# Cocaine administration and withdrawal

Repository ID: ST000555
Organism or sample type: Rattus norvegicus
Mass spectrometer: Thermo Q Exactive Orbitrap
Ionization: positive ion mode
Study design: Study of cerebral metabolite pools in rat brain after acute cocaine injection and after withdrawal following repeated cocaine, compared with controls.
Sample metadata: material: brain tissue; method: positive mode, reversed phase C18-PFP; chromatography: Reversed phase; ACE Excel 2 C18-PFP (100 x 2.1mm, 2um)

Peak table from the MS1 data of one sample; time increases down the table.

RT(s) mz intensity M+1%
38 109.1 7.7e4 -
38 671.7 7.3e4 -
38 80.2 7.2e4 -
38 526.8 7.1e4 -
38 300.0 6.4e4 -
38 619.8 6.0e4 59
38 596.6 5.8e4 -
38 496.8 5.8e4 -
38 587.9 5.5e4 -
38 750.7 5.4e4 -
38 344.9 5.3e4 -
38 927.3 5.3e4 -
38 998.7 5.2e4 -
38 968.2 4.6e4 -
38 276.9 4.5e4 -
38 562.0 4.0e4 -
38 605.6 4.0e4 -
38 738.9 4.0e4 -
38 701.0 3.6e4 -
38 652.8 3.5e4 -
38 883.6 3.4e4 -
38 628.7 3.4e4 -
38 532.5 3.2e4 -
38 852.6 2.9e4 -
38 178.2 1.3e5 -
38 858.7 9.9e4 51
38 232.1 9.9e4 -
38 578.0 8.6e4 -
38 519.8 8.2e4 40
38 541.5 7.6e4 -
38 716.1 7.5e4 -
38 994.5 7.2e4 49
38 945.1 7.2e4 88
38 535.8 7.0e4 51
38 795.4 6.8e4 61
38 815.4 6.7e4 70
38 564.8 6.7e4 41
38 632.8 6.5e4 -
38 915.2 6.4e4 -
38 911.9 6.4e4 -
38 885.8 6.3e4 83
38 774.6 6.3e4 70
38 917.3 6.3e4 66
38 719.7 6.2e4 -
38 984.8 6.2e4 -
38 764.7 6.1e4 -
38 697.0 6.1e4 -
38 505.8 6.1e4 -
38 911.0 6.0e4 71
38 746.0 5.9e4 -
38 568.6 5.7e4 -
38 857.6 5.7e4 -
38 819.0 5.6e4 -
38 947.7 5.6e4 62
38 594.0 5.5e4 -
38 599.8 5.5e4 56
38 902.7 5.5e4 -
38 762.1 5.5e4 -
38 913.4 5.5e4 -
38 742.9 5.5e4 -
38 801.4 5.4e4 -
38 733.7 5.4e4 -
38 601.9 5.4e4 -
38 937.4 5.4e4 -
38 853.1 5.4e4 -
38 739.8 5.3e4 -
38 965.1 5.3e4 -
38 597.6 5.3e4 -
38 824.1 5.3e4 -
38 842.0 5.3e4 -
38 846.1 5.3e4 -
38 814.4 5.3e4 -
38 950.3 5.2e4 70
38 683.9 5.2e4 64
38 616.7 5.2e4 -
38 617.7 5.2e4 38
38 903.7 5.2e4 72
38 690.8 5.2e4 53
38 611.8 5.2e4 -
38 675.4 5.1e4 58
38 688.7 5.1e4 -
38 842.9 5.0e4 -
38 637.5 5.0e4 -
38 497.7 4.9e4 -
38 811.4 4.9e4 -
38 831.6 4.9e4 -
38 975.6 4.9e4 -
38 582.8 4.8e4 -
38 464.7 4.8e4 -
38 751.6 4.7e4 -
38 780.7 4.7e4 68
38 768.3 4.7e4 -
38 494.1 4.7e4 -
38 650.9 4.6e4 -
38 522.9 4.6e4 -
38 550.9 4.6e4 -
38 548.7 4.5e4 -
38 996.9 4.5e4 -
38 705.7 4.5e4 -
38 741.0 4.4e4 -
38 918.7 4.4e4 -
38 218.1 4.3e4 -
38 227.1 4.3e4 -
38 641.8 4.3e4 -
38 755.5 4.3e4 -
38 772.2 4.2e4 -
38 668.3 4.2e4 -
38 638.8 4.2e4 -
38 907.0 4.2e4 -
38 695.6 4.2e4 -
38 553.9 4.1e4 -
38 660.4 4.1e4 -
38 419.9 4.1e4 -
38 463.7 4.1e4 -
38 838.9 4.1e4 65
38 790.4 4.1e4 -
38 544.4 4.0e4 -
38 945.5 4.0e4 -
38 711.9 4.0e4 -
38 870.4 4.0e4 -
38 893.2 4.0e4 -
38 639.8 3.9e4 -
38 537.6 3.8e4 -
38 625.2 3.8e4 -
38 567.6 3.8e4 -
38 895.3 3.8e4 -
38 761.3 3.7e4 -
38 760.2 3.7e4 -
38 556.7 3.7e4 -
38 399.9 3.5e4 -
38 949.3 3.4e4 -
38 926.3 3.3e4 -
38 677.4 3.3e4 -
38 654.3 3.3e4 -
38 725.5 3.3e4 -
38 573.6 3.2e4 -
38 476.9 3.2e4 -
38 692.8 3.1e4 -
38 521.9 3.1e4 -
38 749.6 3.0e4 -
38 703.1 2.9e4 -
38 525.9 2.9e4 -
38 469.9 2.8e4 -
39 987.2 1.1e5 54
39 873.9 1.0e5 32
39 898.7 8.8e4 90
39 866.1 8.5e4 -
39 919.3 8.0e4 87
39 966.8 8.0e4 63
39 867.6 7.8e4 53
39 985.8 7.8e4 -
39 780.0 7.7e4 -
39 877.9 7.6e4 50
39 771.7 7.3e4 70
39 785.4 7.2e4 -
39 849.8 7.1e4 -
39 871.6 6.9e4 39
39 965.6 6.9e4 -
39 837.2 6.8e4 -
39 957.4 6.8e4 -
39 953.2 6.7e4 88
39 931.0 6.6e4 -
39 693.6 6.4e4 70
39 936.9 6.3e4 -
39 672.7 6.3e4 -
39 685.7 6.2e4 -
39 884.6 6.1e4 -
39 817.5 6.0e4 -
39 758.4 5.9e4 -
39 923.4 5.9e4 50
39 813.4 5.9e4 -
39 875.7 5.9e4 71
39 717.5 5.8e4 -
39 881.6 5.8e4 -
39 784.2 5.8e4 -
39 640.8 5.7e4 -
39 889.6 5.7e4 -
39 941.8 5.7e4 42
39 762.5 5.7e4 -
39 890.8 5.6e4 -
39 969.4 5.6e4 -
39 927.8 5.5e4 67
39 713.8 5.5e4 -
39 854.4 5.5e4 -
39 897.8 5.4e4 -
39 731.7 5.4e4 -
39 848.6 5.3e4 -
39 933.6 5.2e4 -
39 830.9 5.2e4 -
39 835.4 5.1e4 -
39 934.3 5.1e4 -
39 581.7 5.1e4 -
39 820.9 5.1e4 -
39 990.0 5.0e4 70
39 983.5 5.0e4 -
39 666.0 5.0e4 -
39 709.3 5.0e4 -
39 840.5 4.9e4 -
39 656.7 4.9e4 -
39 855.4 4.8e4 -
